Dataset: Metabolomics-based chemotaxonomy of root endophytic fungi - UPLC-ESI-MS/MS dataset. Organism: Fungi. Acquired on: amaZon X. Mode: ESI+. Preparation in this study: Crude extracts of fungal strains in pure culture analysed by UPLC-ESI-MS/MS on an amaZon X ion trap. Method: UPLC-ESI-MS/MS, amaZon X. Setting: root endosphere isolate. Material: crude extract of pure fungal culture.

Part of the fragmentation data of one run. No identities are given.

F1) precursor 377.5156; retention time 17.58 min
183.0531 15
195.1655 17
237.0854 16
251.1440 40
253.1981 32
279.2107 12
283.2929 21
293.2185 100
297.2031 21
307.2021 31

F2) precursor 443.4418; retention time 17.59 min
261.0884 91
306.8133 71
311.3431 69
315.1617 70
385.2782 89
401.1571 81
425.0618 66
425.2747 100
426.3148 78
435.3271 72

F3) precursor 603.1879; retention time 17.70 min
265.2028 100
320.1664 32
321.2604 40
416.1700 48
489.1315 34
503.3197 36
561.2402 54
577.2452 43
584.3983 56
601.4909 40

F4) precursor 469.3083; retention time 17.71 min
300.2175 31
300.7052 36
329.2296 38
335.1608 31
337.1724 73
339.1117 100
377.2737 32
392.2114 36
433.2762 35
467.1705 35

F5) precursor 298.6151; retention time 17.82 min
140.0781 26
183.1138 50
198.9296 40
217.9603 53
238.9279 27
275.8320 42
280.0203 100
281.1158 79
282.0760 61
284.8303 29

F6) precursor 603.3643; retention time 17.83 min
263.2093 68
265.2280 100
321.2628 72
545.3145 70
561.4689 89
579.6825 55
583.2362 76
584.4149 65
585.4652 61
601.3436 71

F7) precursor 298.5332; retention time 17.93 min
180.0756 37
234.9804 43
273.7812 53
276.0044 51
276.8057 39
278.8663 37
281.2910 37
283.0115 38
283.9526 100
292.9087 64

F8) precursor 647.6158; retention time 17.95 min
235.0390 10
291.0924 15
329.1511 18
347.2241 12
385.2718 36
441.2787 100
442.2918 23
535.2744 9
591.3277 49
592.4539 13

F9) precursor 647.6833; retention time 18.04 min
235.0388 15
291.1345 11
329.1672 20
347.1567 13
385.2410 26
441.2891 100
442.2667 30
535.2912 8
591.3230 45
592.3559 19

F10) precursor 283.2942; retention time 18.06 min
181.0705 11
184.0229 100
201.9909 32
203.0248 75
219.7576 12
220.1163 11
221.0228 36
241.8252 11
247.2315 34
265.2087 25

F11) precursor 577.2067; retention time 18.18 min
313.2868 40
326.2695 26
393.2425 27
455.2983 47
495.2437 29
517.2257 37
541.2415 28
558.4438 26
559.2936 71
575.3809 100

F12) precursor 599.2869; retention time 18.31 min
499.7505 56
517.2440 80
517.4938 69
518.2283 71
558.1378 100
576.6960 59
577.2234 64
579.1978 53
581.1021 72
588.1495 53

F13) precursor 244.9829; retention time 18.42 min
171.0273 9
173.0136 100
184.0446 15
184.9210 8
201.0093 6
201.9637 13
202.9790 11
221.9186 9
225.8611 6
227.1134 8

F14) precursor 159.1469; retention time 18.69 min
112.9805 14
114.9975 32
115.8969 7
139.9744 11
140.9724 9
141.9690 48
149.9489 100

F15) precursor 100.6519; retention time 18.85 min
100.5575 2
101.1275 100

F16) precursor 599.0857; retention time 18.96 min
538.4870 62
551.5569 55
551.7910 63
552.7806 100
554.1240 64
557.7638 56
566.5729 57
574.2866 81
580.2053 65
597.1913 75

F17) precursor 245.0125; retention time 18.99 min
120.1259 10
172.9781 100
183.9805 12
201.9695 15
202.9445 11
217.0974 11
221.8368 7
226.0360 8
228.9898 11
243.1795 10

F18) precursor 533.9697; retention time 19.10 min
460.4596 81
468.4262 50
470.2490 59
487.8040 83
505.3732 100
505.8676 67
513.1229 56
517.0791 96
523.4213 57
524.5934 70

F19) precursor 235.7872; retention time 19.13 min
131.0710 43
147.1743 35
159.0673 61
189.1160 69
189.9774 55
191.0516 66
194.1083 35
206.9705 57
216.9903 100
218.9985 82

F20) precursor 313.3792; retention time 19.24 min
109.1363 45
111.1435 50
123.1085 29
149.1114 40
219.1810 48
237.1300 22
248.2717 20
257.2011 100
296.2211 29
311.3318 23

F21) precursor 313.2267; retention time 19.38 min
103.0690 63
220.1716 37
221.1199 54
227.1152 40
265.0532 71
285.0875 100
289.7661 69
293.9837 55
301.2404 76
306.2699 75
